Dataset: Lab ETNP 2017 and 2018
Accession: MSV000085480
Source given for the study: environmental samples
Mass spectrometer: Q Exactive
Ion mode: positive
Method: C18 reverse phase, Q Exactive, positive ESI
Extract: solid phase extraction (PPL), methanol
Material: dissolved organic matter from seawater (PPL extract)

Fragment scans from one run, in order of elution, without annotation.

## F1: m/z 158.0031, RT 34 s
1) (78.997,105)
2) (97.008,433)
3) (106.992,537)
4) (125.003,1000)

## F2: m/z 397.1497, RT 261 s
1) (171.081,385)
2) (173.096,461)
3) (185.096,449)
4) (189.091,440)
5) (197.096,392)
6) (201.091,404)
7) (213.091,404)
8) (215.106,418)
9) (227.107,577)
10) (229.122,488)
11) (231.101,386)
12) (245.118,419)
13) (255.102,499)
14) (259.095,455)
15) (273.112,914)
16) (287.129,389)
17) (301.107,677)
18) (315.122,602)
19) (319.120,532)
20) (333.135,613)
21) (347.116,484)
22) (351.146,422)
23) (361.129,826)
24) (362.127,659)
25) (365.131,695)
26) (379.140,946)
27) (380.135,819)
28) (397.152,1000)

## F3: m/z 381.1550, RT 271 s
1) (173.096,253)
2) (185.096,241)
3) (197.096,304)
4) (199.111,266)
5) (201.091,292)
6) (211.112,243)
7) (213.092,255)
8) (215.107,365)
9) (229.086,259)
10) (229.122,383)
11) (243.102,412)
12) (257.080,272)
13) (257.117,426)
14) (271.133,435)
15) (275.127,278)
16) (285.113,399)
17) (289.109,312)
18) (299.128,347)
19) (303.124,367)
20) (317.139,518)
21) (331.123,343)
22) (335.151,358)
23) (345.135,511)
24) (349.138,501)
25) (363.108,260)
26) (363.148,695)
27) (364.142,346)
28) (381.159,1000)

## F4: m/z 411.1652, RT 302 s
1) (157.101,559)
2) (185.096,544)
3) (201.091,618)
4) (213.091,548)
5) (215.107,545)
6) (227.107,791)
7) (229.122,632)
8) (231.103,558)
9) (241.086,562)
10) (241.122,605)
11) (245.117,579)
12) (255.102,579)
13) (269.117,883)
14) (273.112,694)
15) (287.128,1000)
16) (297.112,707)
17) (301.107,535)
18) (301.143,649)
19) (315.123,939)
20) (329.138,801)
21) (333.135,725)
22) (347.152,671)
23) (361.127,607)
24) (375.144,659)
25) (376.144,729)
26) (379.143,642)
27) (393.158,866)
28) (394.154,884)

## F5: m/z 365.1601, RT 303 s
1) (157.101,355)
2) (171.117,310)
3) (173.096,444)
4) (185.096,330)
5) (189.091,309)
6) (199.112,370)
7) (213.092,490)
8) (213.127,389)
9) (217.086,314)
10) (227.107,507)
11) (231.101,346)
12) (241.123,352)
13) (245.116,344)
14) (255.138,323)
15) (259.134,322)
16) (269.117,467)
17) (273.113,402)
18) (273.146,312)
19) (283.133,336)
20) (287.128,604)
21) (301.144,650)
22) (305.141,342)
23) (319.155,331)
24) (329.139,613)
25) (333.141,454)
26) (347.151,914)
27) (348.146,340)
28) (365.164,1000)

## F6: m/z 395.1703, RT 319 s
1) (211.112,597)
2) (213.092,401)
3) (215.107,592)
4) (227.107,446)
5) (229.122,597)
6) (243.101,577)
7) (243.138,410)
8) (253.123,494)
9) (257.117,672)
10) (271.133,694)
11) (285.112,577)
12) (285.148,513)
13) (289.144,432)
14) (299.128,630)
15) (303.123,422)
16) (313.143,544)
17) (317.139,680)
18) (331.119,441)
19) (331.154,688)
20) (335.152,446)
21) (345.135,453)
22) (349.167,423)
23) (359.149,762)
24) (363.153,660)
25) (377.122,398)
26) (377.162,1000)
27) (378.161,542)
28) (395.175,941)

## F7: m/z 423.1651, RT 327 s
1) (211.112,489)
2) (213.128,590)
3) (215.107,588)
4) (225.092,593)
5) (225.128,549)
6) (227.107,514)
7) (239.107,645)
8) (243.102,576)
9) (243.137,568)
10) (253.123,561)
11) (257.117,695)
12) (267.102,503)
13) (271.133,529)
14) (281.117,541)
15) (285.112,741)
16) (285.149,569)
17) (299.127,1000)
18) (313.110,554)
19) (313.142,550)
20) (327.123,791)
21) (341.138,614)
22) (345.134,996)
23) (359.151,706)
24) (373.128,554)
25) (387.140,529)
26) (391.143,517)
27) (405.152,722)
28) (406.151,613)

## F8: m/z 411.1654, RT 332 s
1) (161.096,463)
2) (199.112,530)
3) (213.092,493)
4) (227.108,821)
5) (231.101,494)
6) (241.123,542)
7) (243.138,543)
8) (245.118,619)
9) (255.102,601)
10) (259.133,545)
11) (269.117,527)
12) (273.112,699)
13) (287.128,874)
14) (301.107,550)
15) (301.143,682)
16) (315.122,807)
17) (329.138,551)
18) (333.134,1000)
19) (343.118,496)
20) (347.149,837)
21) (351.146,463)
22) (361.127,521)
23) (365.161,483)
24) (375.143,686)
25) (376.143,670)
26) (379.141,550)
27) (393.154,921)
28) (394.151,684)

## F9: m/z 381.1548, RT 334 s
1) (171.117,366)
2) (173.096,399)
3) (187.112,371)
4) (199.112,337)
5) (201.091,441)
6) (215.107,644)
7) (229.122,565)
8) (243.102,566)
9) (243.138,440)
10) (257.116,694)
11) (261.112,412)
12) (271.133,457)
13) (275.128,462)
14) (285.112,674)
15) (289.107,354)
16) (289.142,381)
17) (299.128,423)
18) (303.122,717)
19) (307.124,348)
20) (317.138,797)
21) (331.118,395)
22) (335.150,416)
23) (345.133,588)
24) (345.171,374)
25) (349.133,470)
26) (363.142,850)
27) (363.185,336)
28) (381.158,1000)

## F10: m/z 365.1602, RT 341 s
1) (157.101,443)
2) (171.117,481)
3) (173.096,400)
4) (185.096,479)
5) (189.091,389)
6) (199.112,599)
7) (213.091,498)
8) (213.127,440)
9) (227.107,659)
10) (231.102,475)
11) (231.137,380)
12) (241.123,737)
13) (245.116,494)
14) (255.138,460)
15) (259.096,429)
16) (259.133,683)
17) (269.117,567)
18) (273.113,432)
19) (273.149,548)
20) (283.133,486)
21) (287.127,1000)
22) (301.143,945)
23) (305.139,476)
24) (319.154,746)
25) (329.138,476)
26) (333.137,463)
27) (347.150,914)
28) (365.162,1000)

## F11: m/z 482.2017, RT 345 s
1) (95.049,320)
2) (227.106,327)
3) (253.122,400)
4) (267.138,330)
5) (269.117,333)
6) (281.117,447)
7) (283.133,335)
8) (295.133,410)
9) (323.127,425)
10) (327.122,402)
11) (327.160,321)
12) (341.139,634)
13) (355.154,458)
14) (369.132,610)
15) (369.171,345)
16) (383.148,335)
17) (383.187,384)
18) (387.142,649)
19) (397.128,388)
20) (401.159,684)
21) (405.155,347)
22) (415.136,633)
23) (419.172,497)
24) (429.147,746)
25) (433.149,418)
26) (447.157,1000)
27) (447.208,435)
28) (465.175,992)

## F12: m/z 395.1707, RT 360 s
1) (157.101,534)
2) (199.112,413)
3) (203.107,575)
4) (211.112,443)
5) (215.107,517)
6) (225.128,478)
7) (229.122,572)
8) (239.107,544)
9) (243.101,435)
10) (253.122,540)
11) (257.117,821)
12) (271.133,848)
13) (275.128,415)
14) (285.115,477)
15) (285.143,469)
16) (289.143,674)
17) (299.128,727)
18) (313.143,576)
19) (317.139,1000)
20) (331.154,883)
21) (335.150,469)
22) (345.134,587)
23) (349.165,455)
24) (359.149,519)
25) (363.143,644)
26) (377.160,794)
27) (378.158,421)
28) (395.176,783)

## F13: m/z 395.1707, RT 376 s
1) (157.101,456)
2) (173.096,456)
3) (183.117,438)
4) (211.113,537)
5) (215.107,580)
6) (225.128,497)
7) (229.123,556)
8) (239.108,440)
9) (243.102,468)
10) (243.138,452)
11) (253.123,463)
12) (257.118,746)
13) (271.133,826)
14) (281.117,456)
15) (285.112,590)
16) (285.148,523)
17) (299.128,905)
18) (303.123,450)
19) (313.144,459)
20) (317.139,841)
21) (331.154,661)
22) (335.149,444)
23) (345.134,745)
24) (359.146,599)
25) (363.147,547)
26) (377.158,834)
27) (378.159,482)
28) (395.174,1000)

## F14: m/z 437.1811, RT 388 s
1) (157.102,611)
2) (159.080,529)
3) (173.096,519)
4) (187.112,570)
5) (198.149,721)
6) (211.112,541)
7) (223.146,560)
8) (225.127,527)
9) (229.123,522)
10) (239.107,567)
11) (253.123,669)
12) (267.138,723)
13) (271.133,646)
14) (281.116,719)
15) (295.132,559)
16) (299.128,850)
17) (313.142,677)
18) (317.138,588)
19) (327.122,532)
20) (331.154,527)
21) (341.139,1000)
22) (345.131,690)
23) (359.150,862)
24) (373.165,668)
25) (377.159,802)
26) (387.141,754)
27) (405.158,918)
28) (419.166,781)

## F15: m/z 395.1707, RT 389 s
1) (173.096,355)
2) (187.112,432)
3) (211.112,416)
4) (215.107,597)
5) (225.127,405)
6) (229.123,650)
7) (243.102,432)
8) (243.138,447)
9) (253.123,480)
10) (257.117,678)
11) (257.154,349)
12) (271.133,577)
13) (275.128,384)
14) (285.112,536)
15) (285.148,442)
16) (289.144,466)
17) (299.128,594)
18) (303.122,460)
19) (303.158,402)
20) (317.138,722)
21) (331.154,612)
22) (335.149,473)
23) (345.133,511)
24) (349.165,406)
25) (359.149,391)
26) (363.144,468)
27) (377.156,704)
28) (395.173,1000)

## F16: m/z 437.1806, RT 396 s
1) (107.086,477)
2) (121.065,570)
3) (183.117,485)
4) (199.111,726)
5) (215.107,522)
6) (227.107,570)
7) (239.107,593)
8) (253.120,662)
9) (267.102,550)
10) (267.138,543)
11) (271.133,614)
12) (281.117,550)
13) (283.133,532)
14) (285.148,563)
15) (295.132,601)
16) (299.127,1000)
17) (313.143,834)
18) (323.165,505)
19) (327.123,547)
20) (327.159,561)
21) (341.138,774)
22) (341.176,670)
23) (345.134,758)
24) (359.147,944)
25) (373.165,539)
26) (387.143,534)
27) (391.176,579)
28) (405.155,716)

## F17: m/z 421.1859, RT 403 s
1) (157.102,477)
2) (171.117,467)
3) (173.096,440)
4) (183.117,477)
5) (209.097,418)
6) (209.134,455)
7) (213.128,495)
8) (215.107,446)
9) (227.106,584)
10) (241.123,693)
11) (255.138,490)
12) (269.117,596)
13) (283.133,848)
14) (297.148,536)
15) (301.143,423)
16) (311.128,464)
17) (311.164,426)
18) (315.159,452)
19) (325.143,891)
20) (329.138,558)
21) (339.160,604)
22) (343.154,991)
23) (357.170,632)
24) (361.165,438)
25) (371.150,501)
26) (385.165,475)
27) (389.162,750)
28) (403.176,1000)

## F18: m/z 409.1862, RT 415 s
1) (215.107,450)
2) (225.127,401)
3) (227.108,416)
4) (229.123,426)
5) (231.101,402)
6) (239.108,420)
7) (243.101,442)
8) (243.139,404)
9) (253.124,609)
10) (257.117,438)
11) (257.153,382)
12) (267.138,435)
13) (271.097,495)
14) (271.133,763)
15) (285.148,561)
16) (289.143,444)
17) (299.127,719)
18) (303.122,389)
19) (303.159,398)
20) (313.143,1000)
21) (317.138,472)
22) (331.154,990)
23) (345.170,658)
24) (349.165,481)
25) (359.148,650)
26) (373.162,484)
27) (377.162,625)
28) (391.174,725)

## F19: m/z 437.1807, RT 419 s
1) (109.065,179)
2) (173.096,184)
3) (183.117,175)
4) (187.112,189)
5) (201.091,223)
6) (225.127,179)
7) (227.107,214)
8) (239.107,337)
9) (253.123,242)
10) (257.117,201)
11) (267.102,204)
12) (267.137,261)
13) (271.133,218)
14) (281.117,246)
15) (285.112,233)
16) (285.148,209)
17) (299.128,355)
18) (313.144,271)
19) (327.122,184)
20) (327.159,211)
21) (341.138,277)
22) (359.146,260)
23) (359.186,185)
24) (387.144,184)
25) (387.183,176)
26) (391.175,182)
27) (405.156,205)
28) (437.184,1000)

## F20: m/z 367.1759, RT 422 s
1) (157.101,401)
2) (159.081,415)
3) (173.096,452)
4) (173.132,434)
5) (187.112,492)
6) (201.091,486)
7) (201.127,421)
8) (203.108,404)
9) (215.107,641)
10) (229.123,803)
11) (233.118,511)
12) (243.102,473)
13) (243.139,600)
14) (247.096,434)
15) (247.132,538)
16) (257.118,561)
17) (261.111,478)
18) (271.133,765)
19) (275.128,606)
20) (289.107,408)
21) (289.144,1000)
22) (303.159,618)
23) (307.155,514)
24) (317.138,588)
25) (335.150,495)
26) (349.165,778)
27) (350.163,610)
28) (367.178,668)

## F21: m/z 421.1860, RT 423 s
1) (109.065,518)
2) (145.101,441)
3) (149.096,475)
4) (157.101,467)
5) (159.117,432)
6) (173.096,439)
7) (209.133,552)
8) (213.091,440)
9) (225.127,588)
10) (227.107,595)
11) (241.123,474)
12) (255.138,608)
13) (269.118,446)
14) (269.154,441)
15) (283.133,740)
16) (297.112,454)
17) (297.148,705)
18) (301.143,552)
19) (311.127,543)
20) (325.143,875)
21) (329.138,597)
22) (329.176,485)
23) (343.155,1000)
24) (357.170,457)
25) (371.148,680)
26) (385.165,487)
27) (389.160,600)
28) (403.171,646)

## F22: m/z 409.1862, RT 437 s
1) (157.101,424)
2) (159.080,501)
3) (171.117,478)
4) (173.096,419)
5) (211.112,418)
6) (227.107,434)
7) (227.143,455)
8) (229.123,507)
9) (243.102,453)
10) (243.138,583)
11) (253.122,522)
12) (257.117,526)
13) (271.133,851)
14) (285.149,684)
15) (289.143,483)
16) (299.127,440)
17) (303.159,533)
18) (313.144,737)
19) (317.139,757)
20) (331.154,1000)
21) (345.134,422)
22) (345.171,440)
23) (349.166,620)
24) (359.149,521)
25) (363.181,442)
26) (373.165,447)
27) (377.159,524)
28) (391.174,806)

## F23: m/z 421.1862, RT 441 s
1) (119.086,163)
2) (157.101,174)
3) (171.117,165)
4) (183.117,146)
5) (185.096,148)
6) (197.097,165)
7) (199.112,152)
8) (213.091,149)
9) (223.112,148)
10) (251.107,156)
11) (255.101,150)
12) (255.138,185)
13) (269.116,186)
14) (269.152,185)
15) (283.133,255)
16) (283.168,155)
17) (287.128,148)
18) (297.149,246)
19) (301.144,185)
20) (311.128,197)
21) (325.143,150)
22) (343.155,358)
23) (357.166,152)
24) (361.166,207)
25) (371.149,195)
26) (389.173,326)
27) (403.173,231)
28) (421.189,1000)

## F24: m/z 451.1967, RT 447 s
1) (107.086,590)
2) (119.086,781)
3) (123.081,626)
4) (131.086,557)
5) (157.101,606)
6) (159.081,549)
7) (167.070,539)
8) (173.096,750)
9) (175.112,613)
10) (177.091,683)
11) (187.111,593)
12) (189.090,549)
13) (211.111,669)
14) (225.129,623)
15) (267.137,527)
16) (281.117,658)
17) (281.154,631)
18) (285.150,590)
19) (295.133,804)
20) (309.148,720)
21) (313.143,930)
22) (313.179,585)
23) (327.159,704)
24) (355.155,1000)
25) (359.150,621)
26) (373.164,887)
27) (419.170,921)
28) (433.180,540)

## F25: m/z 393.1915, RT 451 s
1) (157.101,448)
2) (159.117,372)
3) (171.118,465)
4) (185.097,458)
5) (199.112,547)
6) (213.091,377)
7) (213.128,382)
8) (227.107,527)
9) (227.143,377)
10) (241.122,446)
11) (255.102,433)
12) (255.138,568)
13) (259.133,413)
14) (269.154,634)
15) (283.133,436)
16) (287.164,411)
17) (297.148,660)
18) (301.143,535)
19) (315.123,373)
20) (315.159,1000)
21) (329.174,387)
22) (333.169,621)
23) (343.153,449)
24) (357.170,383)
25) (361.166,387)
26) (375.180,771)
27) (376.184,368)
28) (393.196,973)

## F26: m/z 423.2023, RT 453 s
1) (109.065,526)
2) (119.086,583)
3) (121.101,465)
4) (197.096,456)
5) (215.107,553)
6) (229.123,451)
7) (239.107,449)
8) (239.144,487)
9) (241.123,529)
10) (243.139,485)
11) (257.118,508)
12) (267.139,449)
13) (271.133,755)
14) (285.112,559)
15) (285.149,588)
16) (299.164,556)
17) (303.122,498)
18) (313.143,697)
19) (317.138,472)
20) (327.159,855)
21) (331.154,573)
22) (345.170,691)
23) (373.168,557)
24) (387.180,579)
25) (391.177,507)
26) (405.191,550)
27) (406.194,474)
28) (423.205,1000)

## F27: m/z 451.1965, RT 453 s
1) (95.086,73)
2) (109.065,116)
3) (151.076,77)
4) (161.097,78)
5) (173.096,137)
6) (183.117,80)
7) (185.097,73)
8) (191.107,76)
9) (225.128,78)
10) (229.122,72)
11) (239.107,72)
12) (243.102,73)
13) (267.137,72)
14) (271.133,132)
15) (281.118,129)
16) (281.152,114)
17) (295.133,120)
18) (299.128,121)
19) (313.143,146)
20) (327.159,177)
21) (341.139,147)
22) (355.154,216)
23) (355.193,162)
24) (359.149,126)
25) (373.164,181)
26) (401.160,131)
27) (419.169,160)
28) (451.200,1000)

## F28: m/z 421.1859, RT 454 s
1) (145.101,150)
2) (157.101,153)
3) (173.096,161)
4) (187.112,157)
5) (213.128,170)
6) (223.112,146)
7) (227.106,193)
8) (241.123,194)
9) (255.138,187)
10) (269.118,146)
11) (283.133,199)
12) (283.170,157)
13) (287.127,157)
14) (297.148,247)
15) (311.128,145)
16) (311.164,172)
17) (315.159,205)
18) (325.144,182)
19) (325.180,182)
20) (329.138,159)
21) (343.154,299)
22) (343.191,161)
23) (357.171,167)
24) (361.164,150)
25) (371.148,153)
26) (389.157,213)
27) (403.170,316)
28) (421.189,1000)

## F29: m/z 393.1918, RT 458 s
1) (105.070,326)
2) (159.117,336)
3) (171.116,455)
4) (173.096,376)
5) (183.117,362)
6) (199.112,438)
7) (217.123,326)
8) (227.107,387)
9) (241.122,367)
10) (255.137,548)
11) (259.132,329)
12) (269.153,552)
13) (273.149,422)
14) (287.127,364)
15) (287.164,463)
16) (297.149,531)
17) (301.144,519)
18) (315.122,368)
19) (315.159,863)
20) (329.175,402)
21) (333.170,387)
22) (343.155,518)
23) (347.187,444)
24) (357.171,416)
25) (361.127,344)
26) (361.164,495)
27) (375.180,661)
28) (393.197,1000)

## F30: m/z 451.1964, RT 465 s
1) (109.065,91)
2) (119.085,85)
3) (123.080,87)
4) (159.081,93)
5) (211.112,138)
6) (223.113,87)
7) (229.123,135)
8) (239.106,152)
9) (253.123,156)
10) (255.139,134)
11) (257.120,103)
12) (267.138,88)
13) (271.133,157)
14) (281.154,152)
15) (295.132,149)
16) (313.142,215)
17) (317.138,139)
18) (323.128,87)
19) (327.122,88)
20) (327.157,84)
21) (341.138,153)
22) (341.175,88)
23) (355.155,184)
24) (359.149,135)
25) (391.175,85)
26) (419.170,152)
27) (433.184,173)
28) (451.201,1000)
